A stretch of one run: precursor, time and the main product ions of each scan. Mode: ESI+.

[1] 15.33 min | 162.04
73.028  100% / 116.066  38%
70.066  29% / 99.969  20%
146.097  18% / 132.080  13%
72.043  12% / 147.103  9%
116.049  8% / 91.058  7%

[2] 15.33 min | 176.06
161.123  100% / 160.117  100%
117.935  32% / 146.098  24%

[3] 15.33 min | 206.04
138.985  100% / 55.054  63%
135.129  33%

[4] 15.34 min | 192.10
79.055  100% / 93.070  81%
78.043  25%

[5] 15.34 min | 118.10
58.066  100% / 59.073  21%
76.934  19% / 61.927  17%
59.929  10% / 72.934  10%
55.932  8% / 89.932  5%
61.935  3% / 100.955  3%

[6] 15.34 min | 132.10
62.928  100% / 103.954  53%
90.904  11% / 102.956  10%
61.928  2%

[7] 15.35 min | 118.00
58.065  100% / 59.072  47%
76.935  26% / 59.929  18%
72.938  14% / 61.927  11%
71.929  5%

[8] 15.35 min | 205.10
123.081  100% / 149.019  79%
81.068  32% / 67.056  31%
79.058  30% / 119.083  23%
77.036  17% / 123.120  16%
93.067  14% / 149.034  12%

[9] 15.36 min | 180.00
146.102  100% / 95.091  40%

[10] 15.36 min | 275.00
257.173  100% / 193.127  58%
257.264  50% / 91.051  40%
215.188  30% / 125.874  23%
125.097  17% / 215.868  15%
140.070  12% / 105.067  11%

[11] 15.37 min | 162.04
73.029  100% / 116.073  71%
130.079  10% / 98.960  9%
134.069  8% / 91.058  7%
57.933  5% / 134.098  4%
70.067  3% / 131.078  3%

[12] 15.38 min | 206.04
160.096  100% / 80.055  26%
77.041  25% / 124.083  12%

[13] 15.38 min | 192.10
79.054  100% / 122.109  31%
105.959  29%

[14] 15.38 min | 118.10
58.066  100% / 59.072  25%
59.931  22% / 61.928  19%
72.938  14% / 76.934  11%

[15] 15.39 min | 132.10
62.929  100% / 103.953  51%
63.928  24% / 90.906  21%
55.935  14% / 61.930  12%
73.941  6%

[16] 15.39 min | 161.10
146.083  100% / 91.056  79%
131.050  76% / 133.072  57%
119.081  36% / 57.934  25%

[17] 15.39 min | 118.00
58.066  100% / 59.074  28%
59.931  20% / 61.928  13%
76.932  11% / 72.938  7%
71.928  3%

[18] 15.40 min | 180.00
108.085  100%

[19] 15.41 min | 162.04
73.028  100% / 116.068  26%
146.082  21% / 98.964  16%
99.970  7% / 132.073  6%
91.058  2% / 70.076  2%

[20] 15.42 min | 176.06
161.130  100%

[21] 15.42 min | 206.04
124.088  100% / 79.057  40%

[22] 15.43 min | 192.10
55.055  100% / 150.138  83%
106.067  69% / 94.073  65%

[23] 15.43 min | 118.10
58.064  100% / 59.071  31%
76.930  11% / 61.930  11%
59.929  9% / 76.940  5%
72.941  3% / 59.933  3%

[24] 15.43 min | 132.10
62.928  100% / 103.954  41%
103.950  28% / 90.908  8%
63.927  5%

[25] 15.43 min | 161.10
146.083  100% / 133.064  72%
91.053  20% / 105.069  11%
77.043  9%

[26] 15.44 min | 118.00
58.064  100% / 76.930  16%
59.072  14% / 59.929  10%
72.936  9% / 57.935  4%
71.928  3%

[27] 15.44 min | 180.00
108.080  100% / 73.028  82%

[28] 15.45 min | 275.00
193.132  100% / 215.867  53%
83.082  33% / 55.053  27%

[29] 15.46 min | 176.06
176.071  100%

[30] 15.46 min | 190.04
190.057  100%

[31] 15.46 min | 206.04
118.958  100%

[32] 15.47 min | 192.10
192.179  100%

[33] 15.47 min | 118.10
58.064  100% / 59.072  34%
76.931  15% / 61.928  14%
59.929  12% / 57.933  8%
89.940  6% / 72.936  3%
98.963  3%

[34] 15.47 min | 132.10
62.928  100% / 103.954  40%
90.901  12% / 102.956  8%
61.928  4%

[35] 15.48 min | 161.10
133.062  100% / 57.935  21%
118.042  8% / 77.035  6%

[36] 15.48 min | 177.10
135.925  100% / 149.022  82%
94.899  44% / 107.085  38%
59.929  33% / 135.112  21%
121.022  20% / 81.068  16%
135.938  14% / 79.054  11%

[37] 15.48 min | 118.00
58.064  100% / 59.072  44%
59.930  18% / 61.927  17%
76.930  16% / 72.938  10%
56.052  3%

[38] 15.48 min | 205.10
123.082  100% / 149.025  37%
91.058  29% / 81.065  27%
149.129  24% / 95.087  10%
77.038  9%

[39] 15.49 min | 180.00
77.038  100% / 73.029  97%
67.052  93% / 108.078  39%

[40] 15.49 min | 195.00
121.028  100% / 167.071  77%
95.048  77% / 77.038  76%
149.055  42% / 167.063  32%
163.072  18% / 93.032  17%
95.081  16% / 177.091  12%

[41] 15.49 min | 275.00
127.890  100% / 215.860  65%
171.105  43% / 133.927  38%
69.071  18% / 257.222  18%

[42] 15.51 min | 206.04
123.076  100%

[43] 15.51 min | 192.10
136.116  100% / 105.067  88%

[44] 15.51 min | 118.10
58.065  100% / 76.933  27%
59.929  25% / 59.071  12%
72.938  11% / 61.927  8%
59.077  6% / 55.935  5%
89.943  5% / 89.905  3%

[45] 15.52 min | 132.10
62.928  100% / 103.958  25%
103.954  14% / 61.927  13%
90.900  5%

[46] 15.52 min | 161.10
133.063  100% / 146.083  70%
91.061  66% / 117.043  12%
74.939  10%

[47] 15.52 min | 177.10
149.024  100% / 135.928  90%
94.899  57% / 121.029  42%
107.084  30% / 65.038  27%
91.053  19% / 159.117  18%
79.057  17% / 59.929  15%

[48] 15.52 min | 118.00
58.065  100% / 59.073  27%
59.930  26% / 76.932  14%
72.937  14% / 61.928  9%
89.936  5% / 76.940  4%
57.935  2% / 55.935  2%

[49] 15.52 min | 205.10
123.082  100% / 205.103  35%
149.027  13% / 91.054  10%
79.051  10%

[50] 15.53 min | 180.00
180.099  100%

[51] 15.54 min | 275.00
217.112  100% / 187.863  93%
215.863  50% / 171.097  22%
81.070  15%

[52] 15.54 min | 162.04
73.029  100% / 146.095  63%
116.070  61% / 70.066  35%
131.072  18% / 58.943  12%
99.967  8% / 57.937  4%

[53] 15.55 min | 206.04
123.079  100%

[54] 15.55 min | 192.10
105.956  100% / 58.033  49%

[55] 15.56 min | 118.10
58.065  100% / 59.073  22%
61.926  17% / 71.928  11%
76.933  11% / 72.937  10%
59.929  10% / 57.935  6%
87.936  4%

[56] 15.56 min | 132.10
62.928  100% / 90.903  26%
89.945  9% / 103.957  8%
90.929  7% / 103.950  5%

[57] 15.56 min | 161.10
161.101  100% / 146.084  61%
133.062  50% / 119.083  23%
91.053  21% / 145.061  17%
84.957  13% / 145.081  9%

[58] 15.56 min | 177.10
94.899  100% / 149.022  71%
135.926  65% / 121.026  28%
91.050  19% / 135.935  18%
59.928  16% / 65.035  8%
57.931  8%

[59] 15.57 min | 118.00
58.065  100% / 59.073  28%
76.933  23% / 72.939  14%
59.930  14% / 61.926  14%
89.939  8% / 55.936  5%

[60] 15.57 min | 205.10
123.079  100% / 149.023  57%
65.039  14%

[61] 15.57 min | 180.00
108.080  100%

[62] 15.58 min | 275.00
257.173  100% / 171.102  75%
215.875  46% / 121.103  46%
133.096  36% / 160.977  26%
135.124  12%

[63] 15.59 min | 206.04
123.075  100%

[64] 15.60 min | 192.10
132.907  100%

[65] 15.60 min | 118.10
58.065  100% / 76.932  35%
59.931  29% / 59.073  26%
61.927  18% / 72.936  8%
98.965  4% / 55.931  3%

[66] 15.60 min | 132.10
62.929  100% / 103.958  29%
90.905  8% / 61.924  5%

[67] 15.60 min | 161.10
146.087  100% / 133.061  76%
145.075  60% / 84.961  46%
118.040  36% / 91.047  32%

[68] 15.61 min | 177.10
135.924  100% / 94.900  89%
149.022  57% / 91.056  42%
98.961  38% / 59.929  25%
57.934  18% / 79.053  16%
65.033  14% / 105.071  12%

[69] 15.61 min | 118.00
58.065  100% / 76.932  22%
59.073  19% / 59.930  10%
61.928  8% / 72.937  5%
55.935  5% / 71.929  3%
57.932  3%

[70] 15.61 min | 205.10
123.081  100% / 121.095  32%
79.055  30% / 187.111  13%

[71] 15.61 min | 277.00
235.178  100% / 81.076  29%
143.083  29% / 127.860  28%
119.083  27% / 219.137  24%
131.085  19% / 109.103  17%
121.105  9%

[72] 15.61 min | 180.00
73.026  100%

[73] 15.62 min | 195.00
95.049  100% / 121.028  93%
167.071  90% / 77.039  60%
149.057  33% / 163.077  22%
91.057  19% / 177.093  14%
159.118  13% / 123.080  13%

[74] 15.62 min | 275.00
232.144  100% / 212.160  51%
257.162  28% / 199.880  25%
193.121  24% / 149.094  21%
257.179  14%

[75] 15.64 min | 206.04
148.072  100%

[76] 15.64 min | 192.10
77.037  100%

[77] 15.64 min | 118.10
58.064  100% / 59.074  33%
76.934  27% / 59.930  10%
72.935  8% / 55.933  5%
89.936  5% / 71.934  3%
61.927  2%

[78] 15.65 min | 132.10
62.929  100% / 103.956  31%
63.926  8%

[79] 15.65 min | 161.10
146.080  100% / 146.087  90%
128.065  56% / 133.062  48%
114.958  35% / 84.959  31%

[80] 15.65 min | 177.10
149.024  100% / 135.931  99%
94.898  92% / 91.052  46%
65.037  39% / 121.068  36%
76.932  28% / 59.928  28%
121.033  27% / 100.957  24%

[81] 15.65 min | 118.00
58.065  100% / 59.072  31%
72.937  26% / 76.935  22%
59.929  21% / 61.927  13%
55.936  5%

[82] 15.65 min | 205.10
123.079  100% / 79.053  14%
149.023  12% / 65.038  8%

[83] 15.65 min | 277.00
161.130  100% / 207.141  76%
157.100  49% / 97.066  39%
149.134  32% / 119.057  29%
95.084  26% / 129.879  15%
121.098  14% / 55.053  10%

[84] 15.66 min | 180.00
152.057  100% / 92.048  78%
53.947  40%

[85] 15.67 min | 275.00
217.123  100% / 232.153  76%
129.075  24% / 233.861  11%
191.099  10%

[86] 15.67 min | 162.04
73.028  100% / 116.069  54%
147.101  17% / 145.093  17%
57.932  13% / 146.102  13%
70.064  9% / 133.064  8%
132.081  4% / 72.044  3%

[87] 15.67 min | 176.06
134.931  100%

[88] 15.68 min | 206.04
124.083  100%

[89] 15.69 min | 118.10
58.064  100% / 59.074  30%
59.930  24% / 76.934  14%
72.937  13% / 57.934  10%
61.927  8% / 89.938  5%
76.928  3%

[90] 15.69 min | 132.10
62.929  100% / 103.955  44%
90.904  21% / 102.957  16%
61.926  5%

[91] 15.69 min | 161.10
133.067  100% / 146.087  59%
91.053  20% / 103.054  7%
84.961  6%

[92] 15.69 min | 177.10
135.923  100% / 94.897  88%
149.023  67% / 100.956  25%
79.053  20% / 94.909  15%
91.051  14% / 77.039  9%
65.040  8% / 59.929  8%

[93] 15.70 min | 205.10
123.081  100% / 149.028  40%
117.961  7% / 105.073  7%
91.053  6% / 67.052  5%

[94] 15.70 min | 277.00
81.068  100% / 199.039  78%
161.125  70% / 91.056  53%
79.058  49%

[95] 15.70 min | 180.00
152.085  100%

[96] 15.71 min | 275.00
217.119  100% / 232.141  41%
91.060  26% / 69.068  15%
118.918  10%

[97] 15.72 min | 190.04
144.068  100%

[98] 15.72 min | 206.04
73.027  100%

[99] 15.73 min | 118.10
58.065  100% / 59.073  41%
76.931  28% / 59.929  21%
61.928  17% / 72.937  13%
58.893  5% / 71.929  4%
57.894  4%

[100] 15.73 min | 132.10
62.928  100% / 103.954  67%
90.902  22% / 90.943  10%
61.929  2%

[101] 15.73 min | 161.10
133.066  100% / 146.085  27%
84.959  20% / 57.934  8%

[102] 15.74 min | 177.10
94.902  100% / 149.021  85%
135.922  69% / 149.036  36%
119.082  32% / 115.051  23%
72.940  19% / 65.040  18%
59.930  17% / 91.050  7%

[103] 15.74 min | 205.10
123.082  100% / 187.114  24%
117.958  19% / 149.022  7%
115.056  6%

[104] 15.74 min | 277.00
51.940  100% / 111.870  98%
77.038  81% / 57.068  70%

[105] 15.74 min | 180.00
138.098  100%

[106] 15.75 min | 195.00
167.070  100% / 95.049  82%
121.029  68% / 77.039  56%
149.057  40% / 163.073  36%
65.039  25% / 93.036  10%
139.108  9% / 51.022  9%

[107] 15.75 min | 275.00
215.865  100% / 233.853  50%

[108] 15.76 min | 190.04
190.157  100%

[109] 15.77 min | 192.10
63.931  100%

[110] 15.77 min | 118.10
58.065  100% / 59.072  27%
59.929  20% / 72.938  15%
76.932  11% / 89.935  6%
89.945  4% / 61.927  4%

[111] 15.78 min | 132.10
62.929  100% / 103.955  36%
90.904  15% / 61.924  7%
59.935  7% / 102.955  7%
58.065  4%

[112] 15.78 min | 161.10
161.101  100% / 146.081  34%
133.062  16% / 77.034  12%
133.073  8%

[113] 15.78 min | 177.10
149.021  100% / 135.923  96%
94.900  58% / 121.025  32%
65.041  19% / 57.935  18%
98.960  14% / 77.041  8%
59.939  7% / 91.054  5%

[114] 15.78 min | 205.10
123.078  100% / 149.023  44%
123.130  27% / 123.085  13%

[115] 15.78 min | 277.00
95.084  100% / 175.112  68%

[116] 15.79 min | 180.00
73.026  100%

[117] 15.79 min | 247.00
187.149  100%

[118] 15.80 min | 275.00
132.533  100% / 105.067  89%

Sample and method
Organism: Mus musculus
Mass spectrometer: ABI Sciex 5600 TripleTOF
Sample: treatment: none (chow diet); genotype: Ahr heterozygous (Ahr+/-); material: serum; chromatography: Reversed phase; ACQUITY UPLC BEH C18 (100 x 2.1mm,1.7um)
Data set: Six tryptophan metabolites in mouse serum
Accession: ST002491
